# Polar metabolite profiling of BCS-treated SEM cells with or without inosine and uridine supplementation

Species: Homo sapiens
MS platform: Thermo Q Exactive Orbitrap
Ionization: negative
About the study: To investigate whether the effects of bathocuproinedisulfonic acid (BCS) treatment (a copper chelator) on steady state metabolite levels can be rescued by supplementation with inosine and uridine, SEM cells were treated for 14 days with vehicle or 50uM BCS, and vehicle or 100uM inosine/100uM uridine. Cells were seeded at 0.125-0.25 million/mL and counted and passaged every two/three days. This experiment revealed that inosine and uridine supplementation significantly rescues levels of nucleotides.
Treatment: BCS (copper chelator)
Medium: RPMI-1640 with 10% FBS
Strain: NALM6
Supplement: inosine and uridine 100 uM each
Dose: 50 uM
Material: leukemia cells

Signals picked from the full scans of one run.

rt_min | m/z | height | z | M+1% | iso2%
9.65 | 101.025 | 8.1e6 | - | - | -
9.65 | 375.037 | 8.0e6 | 1 | 15 | -
9.65 | 171.008 | 7.9e6 | 1 | 2 | -
9.65 | 117.021 | 7.2e6 | - | - | -
9.65 | 146.047 | 5.8e6 | - | - | -
9.65 | 257.981 | 5.3e6 | 1 | 10 | 14
9.65 | 393.048 | 4.6e6 | 1 | 16 | -
9.65 | 503.054 | 3.2e6 | - | - | -
9.65 | 124.009 | 2.5e6 | - | - | -
9.65 | 374.041 | 2.0e6 | - | - | -
9.65 | 259.022 | 1.9e6 | 1 | 9 | -
9.73 | 127.005 | 2.1e6 | - | - | -
9.77 | 105.020 | 9.2e6 | 1 | 4 | -
9.81 | 133.016 | 6.6e7 | 1 | 5 | 1
9.81 | 395.027 | 7.5e6 | 1 | 14 | 4
9.81 | 377.017 | 6.2e6 | 1 | 12 | -
9.81 | 333.027 | 6.1e6 | 1 | 11 | 3
9.81 | 349.022 | 6.0e6 | 1 | 11 | -
9.81 | 351.038 | 5.8e6 | 1 | 12 | 2
9.81 | 319.011 | 3.8e6 | 1 | 10 | -
9.81 | 275.021 | 2.8e6 | 1 | 10 | -
9.81 | 127.005 | 2.2e6 | - | - | -
9.81 | 394.031 | 2.0e6 | - | - | -
9.83 | 361.021 | 2.2e6 | 1 | 10 | -
9.83 | 177.005 | 2.1e6 | - | - | -
9.87 | 179.057 | 2.1e7 | 1 | 7 | 1
9.89 | 168.992 | 2.8e6 | - | - | -
9.91 | 75.009 | 2.0e6 | - | - | -
9.96 | 393.012 | 9.3e6 | 1 | 13 | 3
9.96 | 170.995 | 3.0e6 | 1 | 7 | -
9.96 | 392.016 | 2.7e6 | - | - | -
10.00 | 136.035 | 7.6e6 | - | - | -
10.00 | 99.009 | 2.6e6 | - | - | -
10.04 | 137.035 | 3.8e6 | - | - | -
10.04 | 135.025 | 2.8e6 | - | - | -
10.10 | 423.022 | 2.4e8 | 1 | 14 | 4
10.10 | 422.026 | 5.8e7 | - | - | -
10.10 | 135.036 | 2.4e6 | - | - | -
10.12 | 207.015 | 1.1e8 | 1 | 7 | 2
10.12 | 75.009 | 4.2e6 | - | - | -
10.12 | 437.018 | 3.7e6 | 1 | 14 | -
10.14 | 135.031 | 4.7e8 | 1 | 5 | 1
10.14 | 415.037 | 4.4e6 | 1 | 14 | 5
10.14 | 117.021 | 2.8e6 | - | - | -
10.16 | 565.048 | 4.7e6 | 1 | 17 | 7
10.25 | 456.993 | 3.5e6 | - | - | -
10.25 | 89.024 | 2.6e6 | - | - | -
10.25 | 735.981 | 2.4e6 | - | - | -
10.29 | 505.988 | 1.8e7 | 1 | 11 | 4
10.29 | 137.035 | 4.4e6 | - | - | -
10.31 | 527.957 | 4.7e6 | 1 | 25 | 16
10.31 | 263.475 | 4.1e6 | 2 | 26 | -
10.33 | 380.064 | 2.3e6 | 1 | 15 | -
10.35 | 379.033 | 1.2e7 | 1 | 13 | 3
10.35 | 363.038 | 7.3e6 | 1 | 13 | 3
10.35 | 378.036 | 3.0e6 | - | - | -
10.41 | 105.020 | 2.1e6 | - | - | -
10.58 | 94.981 | 4.0e6 | - | - | -
10.58 | 128.037 | 2.6e6 | - | - | -
10.60 | 136.034 | 6.8e6 | - | - | -
10.68 | 119.000 | 8.7e6 | 1 | 4 | -
10.68 | 335.006 | 7.6e6 | 1 | 10 | 3
10.68 | 334.010 | 2.0e6 | - | - | -
10.72 | 129.021 | 3.2e6 | - | - | -
10.84 | 335.043 | 6.7e6 | 1 | 12 | 2
10.86 | 94.981 | 4.0e6 | - | - | -
10.88 | 88.988 | 6.4e6 | - | - | -
10.91 | 424.041 | 3.3e6 | - | - | -
10.91 | 267.036 | 3.1e6 | 1 | 10 | -
10.91 | 136.035 | 2.8e6 | - | - | -
10.93 | 165.041 | 1.7e7 | 1 | 5 | -
10.93 | 425.038 | 1.3e7 | 1 | 14 | -
10.95 | 209.031 | 1.1e7 | 1 | 6 | 1
10.95 | 427.054 | 2.5e6 | 1 | 14 | 5
10.97 | 88.988 | 3.3e7 | - | - | -
10.97 | 129.021 | 3.1e6 | - | - | -
11.01 | 304.996 | 8.2e6 | 1 | 9 | 2
11.01 | 303.999 | 2.1e6 | - | - | -
11.03 | 88.988 | 6.2e7 | 1 | 2 | -
11.03 | 307.011 | 7.4e6 | 1 | 10 | 3
11.07 | 220.940 | 9.5e6 | 1 | 3 | 3
11.07 | 298.917 | 3.0e6 | - | - | -
11.07 | 148.956 | 2.3e6 | - | - | -
11.09 | 88.988 | 6.2e7 | 1 | 2 | 1
11.13 | 88.988 | 5.8e7 | - | - | -
11.13 | 273.006 | 2.0e6 | 1 | 9 | -
11.19 | 96.960 | 2.5e6 | - | - | -
11.25 | 409.043 | 6.1e6 | 1 | 14 | 4
11.25 | 205.000 | 5.0e6 | 1 | 6 | 3
11.27 | 129.021 | 3.0e6 | - | - | -
11.29 | 96.960 | 4.7e6 | - | - | -
11.39 | 129.021 | 3.3e6 | - | - | -
11.42 | 191.021 | 1.7e7 | 1 | 7 | 1
11.42 | 504.930 | 3.3e6 | 1 | 25 | 14
11.44 | 251.962 | 2.0e6 | 2 | 22 | -
11.46 | 482.961 | 1.1e7 | 1 | 10 | 4
11.46 | 154.016 | 5.7e6 | 1 | 6 | -
11.46 | 423.022 | 4.1e6 | 1 | 15 | -
11.46 | 391.033 | 3.9e6 | 1 | 13 | 4
11.48 | 129.021 | 3.5e6 | - | - | -
11.54 | 338.989 | 1.4e7 | 1 | 7 | 3
11.62 | 362.041 | 2.4e6 | - | - | -
11.64 | 363.038 | 9.6e6 | - | - | -
11.72 | 344.977 | 2.1e6 | - | - | -
11.76 | 94.981 | 4.3e6 | - | - | -
11.78 | 106.997 | 3.5e6 | - | - | -
11.80 | 381.048 | 2.3e7 | 1 | 12 | 3
11.80 | 380.052 | 6.0e6 | - | - | -
11.80 | 481.977 | 2.9e6 | 1 | 14 | 4
11.82 | 129.021 | 5.2e6 | - | - | -
11.82 | 423.022 | 2.9e6 | - | - | -
11.84 | 108.004 | 2.1e6 | - | - | -
11.90 | 124.000 | 1.7e7 | 1 | 6 | -
11.91 | 122.992 | 3.2e6 | 1 | 9 | 6
11.91 | 110.992 | 2.1e6 | - | - | -
11.93 | 197.987 | 5.9e8 | 1 | 7 | 5
11.93 | 153.998 | 1.2e8 | 1 | 6 | 4
11.93 | 129.021 | 8.0e6 | 1 | 6 | -
11.93 | 173.010 | 7.7e6 | 1 | 7 | -
11.95 | 151.995 | 3.1e6 | 1 | 8 | 27
11.95 | 108.005 | 2.7e6 | 1 | 11 | 7
11.97 | 152.990 | 7.4e6 | - | - | -
11.97 | 197.979 | 2.8e6 | - | - | -
11.97 | 198.987 | 2.7e6 | - | - | -
11.99 | 197.978 | 4.1e6 | - | - | -
12.01 | 106.997 | 1.1e7 | 1 | 8 | -
12.11 | 106.997 | 5.1e6 | - | - | -
12.13 | 213.982 | 6.7e6 | 1 | 7 | 6
12.27 | 129.021 | 3.1e6 | - | - | -
12.31 | 337.041 | 6.4e6 | 1 | 12 | -
12.33 | 116.984 | 1.1e7 | - | - | -
12.41 | 129.021 | 2.4e6 | - | - | -
12.45 | 543.951 | 2.2e6 | 1 | 26 | -
12.47 | 521.983 | 5.1e6 | 1 | 12 | 4
12.47 | 198.005 | 3.8e6 | - | - | -
12.47 | 312.036 | 3.4e6 | 1 | 14 | 3
12.47 | 427.054 | 3.0e6 | - | - | -
12.51 | 409.043 | 2.7e6 | 1 | 16 | 4
12.57 | 189.005 | 1.0e7 | 1 | 7 | -
12.64 | 129.021 | 2.0e6 | - | - | -
12.72 | 347.026 | 2.0e7 | 1 | 13 | 3
12.88 | 187.967 | 2.1e6 | 1 | 5 | 5
12.96 | 94.981 | 4.0e6 | - | - | -
12.98 | 127.005 | 7.0e6 | 1 | 5 | 1
13.04 | 337.041 | 9.2e6 | 1 | 13 | 3
13.18 | 320.062 | 1.2e7 | 1 | 13 | 2
13.18 | 302.052 | 5.3e6 | 1 | 12 | 2
13.20 | 94.981 | 3.8e6 | - | - | -
13.32 | 289.020 | 4.0e6 | 1 | 11 | 2
13.38 | 129.021 | 2.0e6 | - | - | -
13.76 | 347.026 | 9.4e6 | 1 | 14 | 3
13.86 | 129.021 | 1.9e6 | - | - | -
14.00 | 173.105 | 1.0e7 | 1 | 7 | -
14.00 | 131.084 | 2.3e6 | 1 | 6 | -
14.81 | 94.981 | 3.8e6 | - | - | -
15.05 | 410.960 | 3.1e7 | 1 | 17 | 9
15.09 | 94.981 | 3.9e6 | - | - | -
16.17 | 94.981 | 3.8e6 | - | - | -
16.33 | 94.981 | 3.7e6 | - | - | -
16.51 | 94.981 | 3.8e6 | - | - | -
16.66 | 94.981 | 3.6e6 | - | - | -
16.92 | 94.981 | 3.8e6 | - | - | -
17.12 | 94.981 | 3.6e6 | - | - | -
17.22 | 94.981 | 3.6e6 | - | - | -
